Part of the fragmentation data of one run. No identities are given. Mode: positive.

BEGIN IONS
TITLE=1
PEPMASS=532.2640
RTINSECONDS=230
387.7190 56
369.2112 57
284.1212 94
277.0658 68
263.1453 75
244.1283 76
230.1548 201
229.1521 999
217.1326 72
187.1065 84
177.1118 61
171.1494 156
156.0811 65
155.0823 245
146.0841 55
146.0261 86
120.0803 79
110.0255 72
END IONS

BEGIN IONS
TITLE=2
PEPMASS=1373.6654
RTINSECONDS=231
1373.6694 999
1347.9868 46
1148.7310 60
1102.5646 79
1101.6055 60
935.4089 59
934.3997 100
821.3423 53
603.2653 48
553.3501 64
553.3202 63
440.2472 282
385.1761 69
230.1268 56
229.1526 148
END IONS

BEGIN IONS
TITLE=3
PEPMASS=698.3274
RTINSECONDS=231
647.3102 32
619.2670 48
601.2441 28
534.2196 45
462.2303 38
441.2568 57
440.2535 235
428.2139 30
365.1808 32
344.1737 30
289.1199 30
288.1184 137
230.1599 110
229.1543 999
218.0828 40
217.0817 128
213.1183 31
212.1021 95
END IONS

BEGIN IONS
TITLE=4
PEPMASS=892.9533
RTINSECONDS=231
891.4186 62
889.4758 71
706.3182 84
684.3827 52
684.3427 72
601.2803 58
576.2830 60
575.2922 64
440.2523 69
429.2182 220
428.2171 999
413.1703 61
331.1630 50
323.1734 113
244.1276 103
230.1128 86
202.0229 50
143.1253 55
END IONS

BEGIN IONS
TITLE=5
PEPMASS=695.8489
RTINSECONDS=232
694.3367 48
670.7452 37
619.2755 91
546.2249 45
461.1939 37
441.2567 60
440.2439 224
314.9984 35
288.1200 216
260.1301 53
247.1467 47
244.1372 55
230.1567 55
230.1106 94
229.1544 999
217.0832 200
212.1012 130
183.1482 49
END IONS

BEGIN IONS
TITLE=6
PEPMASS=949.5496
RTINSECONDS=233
852.4849 38
708.4518 55
653.3619 131
527.2724 74
477.1640 42
312.1885 65
230.1169 49
229.1521 49
214.1265 251
213.1940 35
213.1237 999
116.0719 42
END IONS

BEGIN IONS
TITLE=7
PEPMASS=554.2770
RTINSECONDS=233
365.2166 260
360.1886 94
338.2228 73
337.2218 271
252.1361 124
245.1249 89
235.1434 250
233.1239 92
231.1144 280
230.1131 999
229.1580 81
217.1319 151
215.1334 99
213.0902 80
155.0812 87
137.0825 91
136.0753 272
116.0694 152
END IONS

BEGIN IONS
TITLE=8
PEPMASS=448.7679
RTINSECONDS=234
428.2682 143
427.2741 354
343.1864 182
342.1832 725
330.2213 134
245.1266 517
227.1047 252
226.1176 169
218.1382 135
217.1336 226
205.0952 193
199.1443 183
195.1097 421
172.1526 123
171.1496 452
126.0606 145
120.0823 417
116.0702 999
END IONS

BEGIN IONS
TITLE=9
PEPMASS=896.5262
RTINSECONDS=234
896.5146 470
782.4620 153
781.4590 155
700.3950 171
699.3901 261
698.3905 999
653.3960 113
583.3247 217
540.3071 80
428.2141 333
342.1832 153
244.1319 144
230.1188 129
227.0997 91
222.1239 83
213.1240 89
195.1089 102
120.0756 95
END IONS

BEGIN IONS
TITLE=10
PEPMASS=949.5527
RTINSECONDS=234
947.5103 48
946.4912 46
940.4782 35
846.3026 37
785.2776 43
654.3522 37
653.3713 104
635.3526 43
625.3610 32
441.2586 50
440.2505 40
345.1788 37
313.1941 41
312.1924 37
230.1114 71
215.1380 48
214.1276 124
213.1233 999
END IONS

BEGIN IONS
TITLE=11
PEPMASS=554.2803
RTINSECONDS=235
365.2197 252
360.1971 118
338.2256 109
337.2238 257
245.1207 159
244.1323 125
236.1507 138
235.1471 146
231.1162 182
230.1124 999
229.1544 293
217.1324 114
213.0881 113
212.1453 138
183.1490 206
137.0785 135
136.0759 325
116.0716 343
END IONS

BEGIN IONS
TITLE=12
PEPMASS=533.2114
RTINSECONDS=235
441.2747 40
318.0600 48
303.1463 59
277.0658 285
251.1414 56
245.1271 50
231.0565 39
230.1581 91
229.1548 999
229.0638 237
217.1264 40
204.1352 43
184.0452 64
183.1484 150
173.0778 79
155.0866 43
146.0278 426
100.0185 59
END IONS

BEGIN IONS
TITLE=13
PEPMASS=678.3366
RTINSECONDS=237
678.3438 89
675.3531 97
647.3011 136
534.2231 95
441.2461 91
440.2512 256
436.1840 84
360.1909 110
344.1830 101
343.1959 114
341.1806 353
272.1574 90
244.1277 314
230.1110 106
229.1556 999
214.1276 111
213.1231 245
185.0876 98
END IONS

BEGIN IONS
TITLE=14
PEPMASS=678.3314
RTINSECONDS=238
675.3650 80
647.3068 146
534.2148 222
441.2454 122
440.2484 234
344.1795 79
341.1844 194
244.1299 396
230.1108 330
229.1552 999
227.1076 100
215.1392 111
213.1240 611
212.0987 136
199.0738 110
167.0814 83
102.0579 138
86.0962 142
END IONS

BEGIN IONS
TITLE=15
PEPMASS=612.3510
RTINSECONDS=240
455.2402 70
399.2120 76
363.1819 79
309.1537 87
288.1544 164
287.1511 999
259.1578 483
244.1271 111
230.1139 85
229.1567 74
227.1073 74
218.1445 99
186.0977 85
183.1477 98
178.0935 83
120.0798 166
118.0572 81
116.0717 110
END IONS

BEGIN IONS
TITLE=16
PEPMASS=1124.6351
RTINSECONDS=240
1124.6377 999
928.5050 62
927.4969 235
926.4995 374
880.5323 26
827.4194 32
783.4625 25
782.4645 140
781.4601 309
654.4039 21
653.4073 34
585.3193 31
584.3281 20
583.3237 102
473.2493 24
472.2414 97
455.2688 35
344.1819 25
END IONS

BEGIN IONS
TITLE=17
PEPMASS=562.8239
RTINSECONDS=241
555.3273 102
486.2697 88
472.2918 144
456.2668 97
455.2637 293
345.1841 165
344.1809 999
342.1809 178
326.1704 192
292.1653 163
247.1279 82
245.1153 152
229.1178 140
227.1023 535
199.1442 309
199.1076 304
171.1489 490
118.0860 123
END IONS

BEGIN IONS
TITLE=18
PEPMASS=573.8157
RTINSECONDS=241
475.7484 177
475.2435 468
474.7441 977
455.2625 149
426.2155 143
345.1843 143
344.1821 999
342.1811 137
326.1715 123
245.1223 109
230.1125 240
229.1534 87
229.1198 101
227.1019 469
199.1441 780
199.1083 259
171.1488 875
118.0863 116
END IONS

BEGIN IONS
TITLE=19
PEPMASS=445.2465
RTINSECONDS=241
400.2125 117
399.2035 263
384.2400 106
383.2281 381
302.1465 95
286.1755 268
263.1421 198
252.1332 94
246.1341 93
245.1285 555
236.1447 109
235.1416 385
230.1577 178
229.1542 846
218.1339 172
217.1320 288
155.0814 240
136.0765 999
END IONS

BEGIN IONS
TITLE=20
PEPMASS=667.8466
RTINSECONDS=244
623.0338 73
622.0291 346
615.7739 60
583.3205 69
572.3485 65
473.2803 999
342.1812 59
341.1835 275
328.1855 87
324.1932 67
263.1349 76
246.1142 68
245.1115 207
244.1301 220
229.1512 137
227.1719 94
217.1315 109
120.0814 62
END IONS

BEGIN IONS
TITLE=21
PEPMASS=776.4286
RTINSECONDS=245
726.4210 171
725.4128 303
707.4073 94
626.3483 45
624.3600 37
584.3378 54
583.3222 105
430.2298 46
395.2596 41
373.1700 88
356.1536 58
355.1717 37
331.1587 68
246.1184 76
245.1126 999
244.1198 41
230.1119 102
229.1540 43
END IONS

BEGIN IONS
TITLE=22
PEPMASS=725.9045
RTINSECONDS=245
624.3751 162
608.3748 60
583.3273 174
525.3089 92
524.3204 51
497.2693 62
428.2207 97
395.2568 132
369.2099 51
355.1614 68
246.1181 97
245.1124 999
244.1272 134
242.1457 92
230.1148 153
229.1553 141
217.1370 49
154.0880 48
END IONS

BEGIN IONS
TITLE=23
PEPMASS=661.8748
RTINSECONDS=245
584.3274 40
583.3232 110
555.3250 27
496.3164 129
475.7971 41
397.2451 34
330.1614 32
299.1748 28
246.1179 122
245.1141 999
242.1491 38
230.1110 110
229.1533 28
226.1123 25
215.1412 29
211.1497 29
209.0900 47
197.1123 25
END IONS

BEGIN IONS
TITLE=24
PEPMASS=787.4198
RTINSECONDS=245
726.4178 149
725.3950 135
707.4076 73
612.3514 75
529.3155 81
422.2179 71
410.2069 72
395.2633 159
374.1798 85
341.1911 77
332.1640 92
331.1632 188
246.1125 117
245.1142 999
230.1107 249
213.1207 183
148.0582 144
116.0697 84
END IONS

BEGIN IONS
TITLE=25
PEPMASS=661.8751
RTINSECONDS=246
593.3655 29
584.3338 42
583.3216 107
497.3218 24
496.3141 119
455.2658 41
398.2468 28
397.2451 52
373.1715 23
355.1647 28
298.1758 25
246.1169 119
245.1128 999
242.1483 41
229.1521 26
86.0963 23
84.0460 20
END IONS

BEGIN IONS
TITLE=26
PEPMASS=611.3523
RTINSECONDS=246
584.3216 61
583.3234 128
455.2635 62
395.2592 60
344.1780 96
296.1988 106
246.1157 125
245.1137 999
229.1477 56
229.1174 38
227.1026 136
217.1354 41
215.1400 74
201.1230 42
197.1263 39
173.1255 50
169.1333 65
148.0573 52
END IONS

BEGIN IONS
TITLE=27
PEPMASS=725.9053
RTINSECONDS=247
724.3506 66
625.3726 92
624.3719 140
622.0290 67
583.3301 121
486.2399 62
428.2028 89
396.2309 83
326.1990 63
281.1478 55
247.1200 76
246.1164 119
245.1117 999
244.1236 115
215.1355 70
213.1289 96
147.0737 108
118.0889 58
END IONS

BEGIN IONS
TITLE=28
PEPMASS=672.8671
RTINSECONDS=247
583.3187 50
496.3189 102
474.2737 56
473.2793 225
397.2431 113
342.1755 38
298.1747 81
296.2133 50
246.1149 99
245.1134 999
230.1162 81
229.1518 51
215.1433 47
199.1434 45
199.1101 75
197.1210 38
149.0598 40
116.0687 42
END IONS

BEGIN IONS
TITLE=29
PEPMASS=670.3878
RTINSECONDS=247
623.0397 54
584.3223 75
583.3270 108
496.3106 85
474.2831 119
473.2737 363
397.2392 75
360.1934 65
356.1493 50
344.1702 42
296.2029 57
247.1201 42
246.1126 150
245.1125 999
244.1295 74
213.0841 49
134.0665 44
101.0699 91
END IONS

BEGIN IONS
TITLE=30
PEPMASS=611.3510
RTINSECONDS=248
584.3358 80
583.3271 180
493.3207 46
492.3187 47
472.2916 60
455.2668 47
342.1801 89
296.1974 152
247.1195 50
246.1130 131
245.1129 999
242.1453 57
230.1094 67
229.1582 48
201.1237 83
197.1296 109
169.1288 52
116.0712 45
END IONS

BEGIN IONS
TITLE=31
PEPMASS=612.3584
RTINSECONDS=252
584.3265 147
583.3220 413
455.2626 134
395.2596 93
345.1831 194
344.1815 911
342.1785 158
298.2142 264
287.1527 162
259.1516 107
247.1302 88
245.1125 403
229.1214 117
227.1023 633
200.1476 138
199.1437 999
199.1083 241
171.1492 282
END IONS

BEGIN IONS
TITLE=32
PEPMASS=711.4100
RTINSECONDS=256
584.3257 60
583.3261 156
497.3193 38
496.3163 184
472.2342 30
456.2715 40
455.2587 34
397.2453 72
346.1925 54
345.1876 185
344.1811 999
298.1780 86
296.1938 48
245.1208 50
229.1160 42
227.0997 198
199.1065 68
101.0689 32
END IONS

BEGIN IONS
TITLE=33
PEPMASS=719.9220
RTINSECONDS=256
607.3499 59
584.3207 99
583.3240 195
497.3106 92
496.3099 215
473.2429 74
472.2357 64
442.1039 63
398.2503 55
397.2477 214
379.2429 55
345.1890 242
344.1824 999
245.1139 114
228.1028 72
227.1031 412
199.1076 102
101.0718 88
END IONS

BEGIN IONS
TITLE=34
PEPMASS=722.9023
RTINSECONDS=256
593.3651 109
583.3187 201
518.2875 63
496.3151 348
397.2404 108
346.1745 62
345.1839 277
344.1805 999
298.1661 81
245.1153 101
244.1304 106
228.1012 99
227.1029 233
217.1340 78
213.0881 73
199.1050 96
197.1186 96
103.1220 63
END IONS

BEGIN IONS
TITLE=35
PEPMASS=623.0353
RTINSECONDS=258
623.0316 960
559.0199 45
558.0174 304
541.0102 107
540.0070 999
478.9878 46
477.9903 370
475.9917 194
457.9847 51
455.9850 149
415.9730 157
413.9779 138
393.9719 186
353.9564 43
351.9593 78
331.9547 99
291.9352 51
289.9440 53
END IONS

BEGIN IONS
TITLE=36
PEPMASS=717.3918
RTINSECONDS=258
682.3866 60
608.3419 83
607.3452 173
584.3267 102
583.3228 321
509.2776 94
508.2755 330
480.2791 100
455.2672 127
409.2082 174
381.2104 72
355.1551 35
344.1795 132
342.1839 37
310.1362 47
292.1307 39
246.1175 94
245.1126 999
END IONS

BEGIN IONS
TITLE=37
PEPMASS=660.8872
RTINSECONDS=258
659.2921 55
583.3300 112
395.2628 85
368.2775 65
345.1824 181
344.1808 999
302.1493 138
247.1274 97
246.1082 61
245.1123 135
242.1594 57
230.1617 61
229.1607 56
228.1060 109
209.0895 63
169.1344 55
155.1562 58
101.0685 68
END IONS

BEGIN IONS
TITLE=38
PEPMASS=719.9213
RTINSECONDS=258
608.3504 118
607.3438 230
584.3287 132
583.3224 237
509.2826 176
508.2760 484
480.2867 63
455.2593 75
410.2126 73
409.2066 328
382.2147 57
344.1851 70
310.1375 65
246.1158 75
245.1132 999
244.1284 52
229.1534 56
148.0634 54
END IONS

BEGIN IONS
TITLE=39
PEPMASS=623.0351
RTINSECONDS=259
623.0331 986
558.0154 333
541.0106 103
540.0063 999
478.9926 41
477.9894 396
475.9952 219
457.9849 62
455.9874 193
415.9725 145
413.9756 128
393.9698 197
373.9663 35
353.9601 42
351.9602 85
331.9561 104
289.9441 45
END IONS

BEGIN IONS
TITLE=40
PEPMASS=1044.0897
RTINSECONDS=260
1044.0804 48
926.5117 36
829.4457 38
828.4293 157
827.4269 292
764.4318 24
584.3311 32
583.3216 79
535.3325 22
486.2598 34
374.1729 26
373.1711 60
247.1194 63
246.1172 113
245.1127 999
END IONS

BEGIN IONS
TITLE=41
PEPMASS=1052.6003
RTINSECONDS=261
1044.1025 50
830.4230 50
829.4430 92
828.4406 184
827.4283 321
682.3862 57
474.3263 55
461.2477 48
373.1718 73
361.1980 47
344.1878 48
246.1177 116
245.1117 999
191.1000 48
END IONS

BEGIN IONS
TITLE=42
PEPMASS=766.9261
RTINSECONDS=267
682.3906 60
609.3496 99
608.3459 185
607.3466 678
584.3330 120
583.3221 322
509.2738 121
508.2750 740
480.2754 131
410.2103 90
409.2075 369
381.2131 206
345.1826 179
344.1815 999
310.1426 76
296.1933 62
229.1201 65
227.1025 203
END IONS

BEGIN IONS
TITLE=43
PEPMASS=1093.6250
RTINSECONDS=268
1061.5771 78
1025.5739 64
1011.4424 51
968.5321 57
928.4982 66
927.4960 171
926.4973 542
865.5066 68
472.2464 173
383.1944 79
345.1864 228
344.1824 999
327.1806 54
END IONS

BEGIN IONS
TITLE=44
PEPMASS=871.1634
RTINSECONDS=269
757.3149 56
654.3782 127
653.3721 236
636.3478 64
635.3511 53
626.9434 54
584.3258 64
583.3303 112
472.2335 96
456.2739 56
453.2466 73
345.1891 104
344.1816 999
248.1342 54
245.1132 56
242.1465 52
227.1030 52
226.1262 50
END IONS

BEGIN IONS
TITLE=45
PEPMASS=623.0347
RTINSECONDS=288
623.0322 999
559.0200 48
558.0164 302
541.0092 131
540.0063 943
478.9904 44
477.9892 353
475.9922 205
457.9838 67
455.9863 158
415.9738 148
413.9773 152
393.9697 211
351.9572 50
331.9541 82
329.9583 67
289.9433 48
125.9927 41
END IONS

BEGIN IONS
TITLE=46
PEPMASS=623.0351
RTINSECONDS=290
623.0314 987
559.0262 41
558.0184 343
541.0116 99
540.0052 999
478.9881 43
477.9890 341
475.9940 203
457.9816 45
455.9891 152
415.9716 108
413.9765 139
393.9698 215
351.9617 66
331.9537 68
329.9568 43
289.9454 61
269.9347 42
END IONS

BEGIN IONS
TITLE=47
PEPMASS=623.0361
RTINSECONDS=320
623.0324 999
558.0152 329
541.0081 128
540.0063 972
478.9926 52
477.9896 366
475.9946 248
457.9827 57
455.9865 171
415.9746 161
413.9762 124
395.9701 37
393.9714 220
353.9557 61
351.9592 57
331.9538 95
289.9439 52
287.9446 53
END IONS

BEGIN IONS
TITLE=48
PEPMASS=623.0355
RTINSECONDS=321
623.0309 987
559.0180 45
558.0155 315
541.0088 135
540.0056 999
477.9905 393
475.9937 181
457.9873 52
455.9859 166
415.9691 165
413.9753 119
393.9687 214
373.9647 38
353.9533 51
351.9593 43
331.9550 86
289.9445 54
269.9356 46
END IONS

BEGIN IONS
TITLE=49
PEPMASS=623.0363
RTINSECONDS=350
623.0310 954
558.0128 301
541.0101 100
540.0061 999
478.9900 54
477.9884 457
475.9938 197
457.9849 73
455.9880 203
415.9720 170
413.9774 116
395.9661 55
393.9710 200
351.9601 86
331.9561 106
290.9261 49
289.9431 63
269.9368 56
END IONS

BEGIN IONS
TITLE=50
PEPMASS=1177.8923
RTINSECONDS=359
786.5945 63
785.5928 114
749.5712 25
393.3015 52
376.2928 104
375.2886 350
359.2837 35
358.2812 244
357.2784 999
END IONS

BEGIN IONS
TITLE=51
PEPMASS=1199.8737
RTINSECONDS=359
809.5815 25
808.5759 97
807.5757 199
434.2949 72
433.2918 283
417.2869 41
416.2867 222
415.2812 999
357.2804 30
END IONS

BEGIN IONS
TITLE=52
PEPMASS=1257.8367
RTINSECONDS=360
868.5688 42
867.5350 124
866.5306 212
865.5317 299
810.5693 30
809.5716 32
808.5741 110
807.5784 143
476.2332 40
475.2419 219
474.2450 321
473.2390 999
468.2954 41
434.2905 29
433.2879 53
417.2865 52
416.2882 77
415.2873 207
END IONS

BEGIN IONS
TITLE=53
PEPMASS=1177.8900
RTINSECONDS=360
786.5949 42
785.5920 88
393.2973 52
376.2918 108
375.2874 349
359.2816 26
358.2821 257
357.2782 999
END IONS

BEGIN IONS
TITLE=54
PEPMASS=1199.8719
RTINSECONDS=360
809.5828 28
808.5765 64
807.5762 94
434.2963 72
433.2913 252
417.2933 28
416.2852 270
415.2822 999
357.2790 74
END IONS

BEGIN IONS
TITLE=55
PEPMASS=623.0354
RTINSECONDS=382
623.0312 843
558.0166 308
541.0062 108
540.0056 999
478.9841 45
477.9886 380
475.9932 229
457.9835 78
455.9852 195
415.9715 124
413.9751 82
395.9665 50
393.9709 186
353.9543 62
351.9591 59
331.9534 137
289.9442 53
287.9508 50
END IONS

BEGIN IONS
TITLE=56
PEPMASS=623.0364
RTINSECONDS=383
623.0325 738
558.0168 292
541.0076 82
540.0063 999
477.9883 384
475.9928 228
457.9844 60
455.9878 205
415.9722 145
413.9756 157
395.9644 52
393.9704 224
373.9619 47
353.9567 69
352.9487 39
351.9603 83
331.9539 107
289.9424 59
END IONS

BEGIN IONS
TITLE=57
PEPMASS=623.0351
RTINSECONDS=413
623.0317 999
558.0200 309
541.0029 130
540.0059 835
478.9912 50
477.9873 358
475.9920 189
455.9872 200
415.9724 157
413.9755 146
393.9715 188
353.9569 58
351.9595 104
331.9532 101
329.9607 50
292.9224 49
291.9383 60
289.9455 54
END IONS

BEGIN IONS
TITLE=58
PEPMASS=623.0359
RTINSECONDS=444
623.0308 898
558.0176 331
541.0082 115
540.0058 999
478.9903 57
477.9898 438
475.9922 172
457.9854 58
455.9872 209
415.9733 153
413.9756 141
411.9771 49
393.9710 254
353.9571 53
351.9586 88
331.9532 86
289.9447 62
269.9363 57
END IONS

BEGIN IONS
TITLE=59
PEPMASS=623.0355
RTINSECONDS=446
623.0330 999
559.0229 42
558.0145 258
541.0085 119
540.0060 872
478.9924 38
477.9895 286
477.0004 41
475.9935 159
457.9860 45
455.9908 124
415.9725 114
413.9791 100
395.9665 60
393.9691 141
351.9623 87
331.9552 77
290.9279 41
END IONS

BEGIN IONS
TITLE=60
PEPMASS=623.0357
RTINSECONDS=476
623.0347 999
558.0171 293
541.0118 77
540.0077 909
478.9889 85
477.9900 417
475.9927 202
457.9899 70
455.9882 164
415.9744 124
413.9754 134
395.9668 45
393.9708 174
391.9743 43
352.9385 43
351.9632 55
331.9512 93
289.9413 37
END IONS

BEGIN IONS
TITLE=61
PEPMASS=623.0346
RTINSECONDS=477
623.0327 999
558.0198 243
541.0093 112
540.0064 898
478.9911 50
477.9892 393
475.9920 207
455.9893 207
415.9729 185
413.9769 150
393.9718 233
391.9753 42
373.9651 42
351.9601 84
333.9506 52
331.9547 114
289.9424 100
269.9379 42
END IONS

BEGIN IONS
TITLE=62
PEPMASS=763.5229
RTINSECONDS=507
763.5186 999
90.9694 38
END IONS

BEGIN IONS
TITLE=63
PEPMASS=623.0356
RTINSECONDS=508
623.0308 883
558.0169 271
541.0105 116
540.0063 999
477.9909 370
475.9949 169
457.9849 84
455.9875 186
415.9735 140
413.9731 144
393.9695 246
353.9555 47
351.9617 92
331.9524 134
311.9449 44
289.9428 98
287.9459 52
125.9905 70
END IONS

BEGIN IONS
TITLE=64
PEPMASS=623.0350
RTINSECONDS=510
623.0328 870
559.0281 49
558.0164 312
541.0073 130
540.0050 999
478.9890 51
477.9892 493
475.9932 256
457.9871 56
455.9894 165
415.9698 147
413.9746 150
393.9697 217
351.9611 70
331.9541 84
290.9295 53
289.9439 67
168.0035 44
END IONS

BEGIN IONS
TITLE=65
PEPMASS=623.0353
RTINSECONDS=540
623.0331 999
559.0217 58
558.0172 371
541.0089 119
540.0058 914
495.9988 56
477.9886 440
475.9927 304
455.9890 155
415.9714 161
413.9756 161
393.9699 221
352.9448 65
351.9626 105
331.9534 102
291.9384 58
290.9280 58
289.9419 63
END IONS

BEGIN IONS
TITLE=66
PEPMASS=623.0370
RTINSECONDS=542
623.0334 844
559.0180 34
558.0169 256
541.0137 127
540.0068 999
478.9933 73
477.9904 256
475.9937 227
457.9863 52
455.9871 138
415.9736 156
413.9756 123
393.9688 165
373.9656 40
351.9611 38
331.9542 108
269.9345 47
125.9879 36
END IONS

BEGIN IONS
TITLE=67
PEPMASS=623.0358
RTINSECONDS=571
623.0326 999
558.0181 279
541.0054 83
540.0073 984
478.9917 63
477.9871 402
475.9957 252
457.9832 86
455.9870 163
415.9743 166
413.9772 127
393.9708 234
353.9565 75
351.9606 91
331.9533 124
291.9396 74
289.9443 67
287.9472 53
END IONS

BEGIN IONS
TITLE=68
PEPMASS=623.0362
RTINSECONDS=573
623.0334 840
558.0194 305
541.0129 96
540.0067 999
478.9935 45
477.9913 381
475.9920 172
457.9819 60
455.9854 196
416.9593 45
415.9732 106
413.9777 108
393.9703 199
373.9691 49
353.9550 53
351.9609 78
331.9527 109
289.9438 56
END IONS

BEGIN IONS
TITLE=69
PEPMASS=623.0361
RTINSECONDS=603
623.0318 999
558.0162 259
541.0063 129
540.0062 976
478.9851 44
477.9882 381
475.9934 189
457.9806 42
455.9895 184
415.9706 127
413.9796 118
393.9704 193
391.9740 40
353.9576 38
351.9618 63
331.9530 110
289.9423 59
269.9366 39
END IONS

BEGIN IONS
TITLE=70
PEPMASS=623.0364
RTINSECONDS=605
623.0327 999
559.0200 38
558.0161 301
541.0091 100
540.0054 906
477.9874 407
475.9935 227
457.9836 64
455.9864 155
415.9712 142
413.9747 122
395.9643 38
393.9697 204
373.9687 43
351.9591 62
331.9530 94
289.9434 64
269.9374 58
END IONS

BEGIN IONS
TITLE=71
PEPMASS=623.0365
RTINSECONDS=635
623.0328 999
558.0150 346
541.0101 95
540.0059 947
478.9869 44
477.9895 408
475.9928 227
457.9801 65
455.9879 153
415.9731 138
413.9765 139
395.9660 42
393.9714 226
351.9594 84
331.9521 122
289.9445 66
269.9364 45
125.9911 48
END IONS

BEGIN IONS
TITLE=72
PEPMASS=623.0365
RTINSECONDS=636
623.0317 917
559.0206 42
558.0177 328
541.0098 141
540.0067 999
478.9904 47
477.9889 367
475.9951 201
457.9852 55
455.9880 215
415.9732 152
413.9760 158
395.9665 42
393.9693 162
353.9560 48
351.9591 77
331.9540 75
289.9447 64
END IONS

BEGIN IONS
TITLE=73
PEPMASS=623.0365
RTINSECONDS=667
623.0327 935
559.0193 66
558.0156 355
541.0120 107
540.0068 999
477.9894 368
475.9912 197
455.9893 188
415.9725 151
413.9761 144
395.9653 51
393.9690 160
353.9568 77
351.9592 94
331.9554 69
311.9492 49
290.9257 54
289.9460 93
END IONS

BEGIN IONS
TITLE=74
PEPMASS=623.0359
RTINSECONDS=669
623.0339 930
558.0171 294
541.0073 128
540.0058 999
478.9961 48
477.9875 445
475.9934 187
457.9837 57
455.9871 130
415.9710 157
413.9768 179
395.9656 40
393.9675 187
373.9605 43
331.9544 88
291.9373 58
289.9477 57
269.9387 57
END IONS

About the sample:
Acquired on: maXis
Treatment: Chenodeoxycholic acid
Time: 12 h
Setting: bioreactor
Title: Bile Acid Bioreactor Samples
Tags: Bile Acids
